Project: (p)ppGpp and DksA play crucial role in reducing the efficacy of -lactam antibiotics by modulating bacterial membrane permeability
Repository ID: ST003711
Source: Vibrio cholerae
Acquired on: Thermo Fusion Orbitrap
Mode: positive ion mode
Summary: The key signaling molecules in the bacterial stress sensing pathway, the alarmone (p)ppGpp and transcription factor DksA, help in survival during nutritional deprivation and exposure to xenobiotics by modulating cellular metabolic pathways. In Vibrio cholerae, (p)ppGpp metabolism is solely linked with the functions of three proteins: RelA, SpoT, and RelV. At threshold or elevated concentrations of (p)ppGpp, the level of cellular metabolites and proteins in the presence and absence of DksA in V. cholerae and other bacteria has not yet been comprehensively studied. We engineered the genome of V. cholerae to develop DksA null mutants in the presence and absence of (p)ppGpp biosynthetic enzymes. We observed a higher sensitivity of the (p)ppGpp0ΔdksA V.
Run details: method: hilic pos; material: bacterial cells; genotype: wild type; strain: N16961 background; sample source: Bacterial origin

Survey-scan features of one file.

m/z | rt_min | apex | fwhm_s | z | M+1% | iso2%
436.6338 | 5.12 | 7.6e3 | 12 | - | - | -
382.6699 | 5.12 | 7.5e3 | 16 | - | - | -
306.7399 | 5.12 | 7.3e3 | 20 | - | - | -
885.4575 | 5.12 | 7.3e3 | 9 | - | - | -
901.4314 | 5.12 | 6.8e3 | 7 | - | - | -
728.4627 | 5.12 | 6.6e3 | 14 | - | - | -
248.1857 | 5.12 | 6.5e3 | 12 | - | - | -
115.0885 | 5.12 | 6.0e3 | 20 | - | - | -
434.3126 | 5.15 | 6.0e4 | 7 | - | - | -
376.2595 | 5.15 | 4.8e4 | 9 | - | - | -
414.2154 | 5.15 | 4.3e4 | 7 | - | - | -
796.7845 | 5.15 | 3.6e4 | 7 | - | - | -
817.7137 | 5.15 | 3.2e4 | 9 | - | - | -
819.7111 | 5.15 | 3.0e4 | 5 | - | - | -
794.7874 | 5.15 | 2.8e4 | 5 | - | - | -
840.6405 | 5.15 | 2.5e4 | 11 | - | - | -
815.7165 | 5.15 | 2.3e4 | 7 | - | - | -
134.1177 | 5.15 | 1.8e4 | 11 | - | - | -
836.6462 | 5.15 | 1.7e4 | 12 | - | - | -
861.5698 | 5.15 | 1.5e4 | 9 | - | - | -
838.6436 | 5.15 | 1.5e4 | 18 | - | - | -
859.5727 | 5.15 | 1.5e4 | 16 | - | - | -
304.7427 | 5.15 | 1.5e4 | 27 | - | - | -
822.6692 | 5.15 | 1.4e4 | 12 | - | - | -
156.9840 | 5.15 | 1.4e4 | 46 | - | - | -
843.5984 | 5.15 | 1.3e4 | 11 | - | - | -
222.7961 | 5.15 | 1.2e4 | 11 | - | - | -
841.6012 | 5.15 | 1.2e4 | 9 | - | - | -
863.5671 | 5.15 | 1.2e4 | 9 | - | - | -
824.6665 | 5.15 | 1.1e4 | 11 | - | - | -
864.5275 | 5.15 | 1.0e4 | 11 | - | - | -
224.7931 | 5.15 | 1.0e4 | 12 | - | - | -
298.7259 | 5.15 | 9.5e3 | 12 | - | - | -
882.4994 | 5.15 | 9.4e3 | 16 | - | - | -
448.5883 | 5.15 | 9.1e3 | 9 | - | - | -
866.5250 | 5.15 | 8.3e3 | 11 | - | - | -
374.6558 | 5.15 | 7.6e3 | 11 | - | - | -
880.5019 | 5.15 | 7.2e3 | 11 | - | - | -
868.5226 | 5.15 | 7.1e3 | 9 | - | - | -
446.5911 | 5.15 | 7.1e3 | 11 | - | - | -
522.5210 | 5.15 | 6.7e3 | 11 | - | - | -
768.3066 | 5.15 | 6.7e3 | 9 | - | - | -
847.5931 | 5.15 | 6.4e3 | 11 | - | - | -
322.7140 | 5.18 | 3.6e4 | 101 | - | - | -
219.1339 | 5.18 | 3.3e4 | 7 | - | - | -
414.6181 | 5.18 | 2.1e4 | 41 | - | - | -
300.1919 | 5.18 | 1.7e4 | 21 | - | - | -
604.4677 | 5.18 | 1.0e4 | 14 | - | - | -
296.7286 | 5.18 | 9.0e3 | 14 | - | - | -
242.7947 | 5.18 | 8.9e3 | 14 | - | - | -
141.1023 | 5.18 | 8.7e3 | 7 | - | - | -
372.6584 | 5.18 | 7.8e3 | 16 | - | - | -
202.1550 | 5.18 | 7.1e3 | 7 | - | - | -
416.6156 | 5.18 | 6.9e3 | 11 | - | - | -
638.4132 | 5.18 | 6.5e3 | 11 | - | - | -
306.2429 | 5.18 | 6.3e3 | 23 | - | - | -
493.6036 | 5.18 | 6.1e3 | 16 | - | - | -
481.4001 | 5.21 | 7.7e4 | 5 | 1 | 35 | -
229.1547 | 5.21 | 7.7e4 | 11 | - | - | -
260.1605 | 5.21 | 1.9e4 | 11 | - | - | -
286.1762 | 5.21 | 1.3e4 | 28 | - | - | -
140.0683 | 5.21 | 1.3e4 | 9 | - | - | -
158.0403 | 5.21 | 1.2e4 | 7 | - | - | -
182.0578 | 5.21 | 1.1e4 | 7 | - | - | -
309.2466 | 5.21 | 6.7e3 | 9 | - | - | -
558.6242 | 5.24 | 1.5e4 | 14 | - | - | -
452.7436 | 5.24 | 1.4e4 | 12 | - | - | -
186.1601 | 5.24 | 1.4e4 | 9 | - | - | -
378.8110 | 5.24 | 1.3e4 | 14 | - | - | -
225.9702 | 5.24 | 1.2e4 | 14 | - | - | -
616.5826 | 5.24 | 1.2e4 | 14 | - | - | -
450.7463 | 5.24 | 1.1e4 | 12 | - | - | -
618.5801 | 5.24 | 1.0e4 | 16 | - | - | -
632.5568 | 5.24 | 9.3e3 | 11 | - | - | -
526.6760 | 5.24 | 8.6e3 | 12 | - | - | -
155.1179 | 5.24 | 7.3e3 | 23 | - | - | -
152.0706 | 5.24 | 6.8e3 | 12 | - | - | -
102.0373 | 5.27 | 7.9e4 | 12 | - | - | -
318.8551 | 5.27 | 7.1e4 | 14 | - | - | -
104.0530 | 5.27 | 3.5e4 | 11 | - | - | -
394.7850 | 5.27 | 3.4e4 | 16 | - | - | -
320.8526 | 5.27 | 3.4e4 | 14 | - | - | -
468.7177 | 5.27 | 3.1e4 | 14 | - | - | -
484.6916 | 5.27 | 2.5e4 | 14 | - | - | -
482.6943 | 5.27 | 2.2e4 | 14 | - | - | -
466.7202 | 5.27 | 2.2e4 | 14 | - | - | -
396.9022 | 5.27 | 2.1e4 | 7 | - | - | -
120.0479 | 5.27 | 1.4e4 | 11 | - | - | -
544.6474 | 5.27 | 1.4e4 | 14 | - | - | -
158.0813 | 5.27 | 1.3e4 | 11 | - | - | -
376.8138 | 5.27 | 1.3e4 | 12 | - | - | -
560.6215 | 5.27 | 1.3e4 | 14 | - | - | -
540.6529 | 5.27 | 1.2e4 | 12 | - | - | -
396.7828 | 5.27 | 1.1e4 | 12 | - | - | -
305.1861 | 5.27 | 9.9e3 | 11 | - | - | -
304.8786 | 5.27 | 8.8e3 | 11 | - | - | -
151.0578 | 5.27 | 7.1e3 | 7 | - | - | -
207.1591 | 5.27 | 7.0e3 | 34 | - | - | -
437.7782 | 5.27 | 6.2e3 | 9 | - | - | -
244.9226 | 5.30 | 7.2e4 | 12 | - | - | -
506.9471 | 5.30 | 5.7e4 | 7 | - | - | -
306.9956 | 5.30 | 5.3e4 | 7 | - | - | -
298.8706 | 5.30 | 4.8e4 | 12 | - | - | -
280.8992 | 5.30 | 4.7e4 | 12 | - | - | -
450.8820 | 5.30 | 4.4e4 | 9 | - | - | -
490.9730 | 5.30 | 3.9e4 | 7 | - | - | -
117.1387 | 5.30 | 3.4e4 | 140 | - | - | -
269.0397 | 5.30 | 3.2e4 | 7 | - | - | -
468.8538 | 5.30 | 3.0e4 | 9 | - | - | -
323.8922 | 5.30 | 2.8e4 | 11 | - | - | -
412.9261 | 5.30 | 2.8e4 | 9 | - | - | -
556.7625 | 5.30 | 2.4e4 | 9 | - | - | -
542.7861 | 5.30 | 2.1e4 | 9 | - | - | -
616.7185 | 5.30 | 1.7e4 | 9 | - | - | -
324.9678 | 5.30 | 1.5e4 | 7 | - | - | -
470.7152 | 5.30 | 1.5e4 | 14 | - | - | -
228.9486 | 5.30 | 1.2e4 | 7 | - | - | -
338.8246 | 5.30 | 1.2e4 | 12 | - | - | -
345.8741 | 5.30 | 1.1e4 | 7 | - | - | -
307.9183 | 5.30 | 1.1e4 | 9 | - | - | -
139.1230 | 5.30 | 6.4e3 | 11 | - | - | -
598.7473 | 5.30 | 6.3e3 | 9 | - | - | -
296.8732 | 5.33 | 9.3e4 | 12 | - | - | -
162.0761 | 5.33 | 7.4e4 | 12 | - | - | -
300.2779 | 5.33 | 4.4e4 | 7 | - | - | -
650.8337 | 5.33 | 3.6e4 | 7 | - | - | -
540.7885 | 5.33 | 3.0e4 | 9 | - | - | -
162.1125 | 5.33 | 2.7e4 | 7 | - | - | -
430.8981 | 5.33 | 2.5e4 | 9 | - | - | -
282.8966 | 5.33 | 2.0e4 | 12 | - | - | -
226.0023 | 5.33 | 1.9e4 | 9 | - | - | -
302.8812 | 5.33 | 1.9e4 | 14 | - | - | -
558.7600 | 5.33 | 1.8e4 | 11 | - | - | -
190.9927 | 5.33 | 1.8e4 | 9 | - | - | -
188.1281 | 5.33 | 1.7e4 | 9 | - | - | -
152.1070 | 5.33 | 1.6e4 | 14 | - | - | -
230.0959 | 5.33 | 1.5e4 | 7 | - | - | -
524.8146 | 5.33 | 1.2e4 | 9 | - | - | -
630.6950 | 5.33 | 1.0e4 | 9 | - | - | -
264.9252 | 5.33 | 9.9e3 | 9 | - | - | -
246.9206 | 5.33 | 9.5e3 | 9 | - | - | -
178.1227 | 5.33 | 9.4e3 | 82 | - | - | -
158.1176 | 5.33 | 8.7e3 | 9 | - | - | -
300.8685 | 5.33 | 7.9e3 | 9 | - | - | -
75.0554 | 5.33 | 7.0e3 | 39 | - | - | -
336.8266 | 5.36 | 5.8e4 | 14 | - | - | -
408.7617 | 5.36 | 4.2e4 | 14 | - | - | -
410.7591 | 5.36 | 3.9e4 | 14 | - | - | -
392.7877 | 5.36 | 3.8e4 | 14 | - | - | -
486.6891 | 5.36 | 1.6e4 | 14 | - | - | -
412.7566 | 5.36 | 1.4e4 | 12 | - | - | -
632.6924 | 5.36 | 1.3e4 | 9 | - | - | -
665.3175 | 5.36 | 1.1e4 | 7 | - | - | -
400.9051 | 5.36 | 1.1e4 | 7 | - | - | -
556.6268 | 5.36 | 8.8e3 | 14 | - | - | -
384.1532 | 5.39 | 4.1e4 | 11 | - | - | -
194.9457 | 5.39 | 2.5e4 | 12 | - | - | -
208.1445 | 5.39 | 2.5e4 | 7 | - | - | -
398.1689 | 5.39 | 2.2e4 | 11 | - | - | -
542.6501 | 5.39 | 1.8e4 | 16 | - | - | -
232.9015 | 5.39 | 1.6e4 | 12 | - | - | -
692.5124 | 5.39 | 1.0e4 | 12 | - | - | -
269.1608 | 5.39 | 8.5e3 | 18 | - | - | -
127.0503 | 5.42 | 4.1e4 | 9 | - | - | -
422.1091 | 5.42 | 1.9e4 | 7 | - | - | -
488.5506 | 5.42 | 1.7e4 | 34 | - | - | -
169.0374 | 5.42 | 1.6e4 | 121 | - | - | -
283.1653 | 5.42 | 1.5e4 | 9 | - | - | -
221.0422 | 5.42 | 1.4e4 | 7 | - | - | -
306.8341 | 5.42 | 1.2e4 | 9 | - | - | -
73.0762 | 5.42 | 1.2e4 | 62 | - | - | -
339.1317 | 5.42 | 1.1e4 | 14 | - | - | -
189.1234 | 5.42 | 9.8e3 | 7 | - | - | -
289.2374 | 5.42 | 7.2e3 | 9 | - | - | -
260.1857 | 5.42 | 7.2e3 | 7 | - | - | -
298.7258 | 5.42 | 7.0e3 | 28 | - | - | -
353.1475 | 5.42 | 6.1e3 | 9 | - | - | -
260.7609 | 5.45 | 6.9e4 | 37 | - | - | -
199.1805 | 5.45 | 5.1e4 | 343 | 1 | 13 | -
138.0550 | 5.45 | 4.9e4 | 11 | - | - | -
334.6934 | 5.45 | 4.7e4 | 36 | - | - | -
479.1872 | 5.45 | 4.7e4 | 9 | - | - | -
315.0178 | 5.45 | 4.2e4 | 9 | - | - | -
410.6233 | 5.45 | 3.3e4 | 36 | - | - | -
264.7554 | 5.45 | 3.2e4 | 39 | - | - | -
130.0500 | 5.45 | 2.2e4 | 16 | - | - | -
297.9048 | 5.45 | 1.7e4 | 9 | - | - | -
106.0500 | 5.45 | 1.7e4 | 12 | - | - | -
88.0394 | 5.45 | 1.6e4 | 12 | - | - | -
414.6180 | 5.45 | 1.5e4 | 32 | - | - | -
289.7771 | 5.45 | 1.5e4 | 36 | - | - | -
378.6750 | 5.45 | 1.3e4 | 32 | - | - | -
301.1758 | 5.45 | 1.3e4 | 12 | - | - | -
466.5842 | 5.45 | 1.2e4 | 18 | - | - | -
417.2345 | 5.45 | 1.0e4 | 20 | - | - | -
207.9983 | 5.45 | 9.7e3 | 12 | - | - | -
299.9023 | 5.45 | 8.7e3 | 7 | - | - | -
212.1758 | 5.45 | 7.0e3 | 23 | - | - | -
336.6907 | 5.48 | 7.0e4 | 36 | - | - | -
130.0863 | 5.48 | 5.1e4 | 16 | - | - | -
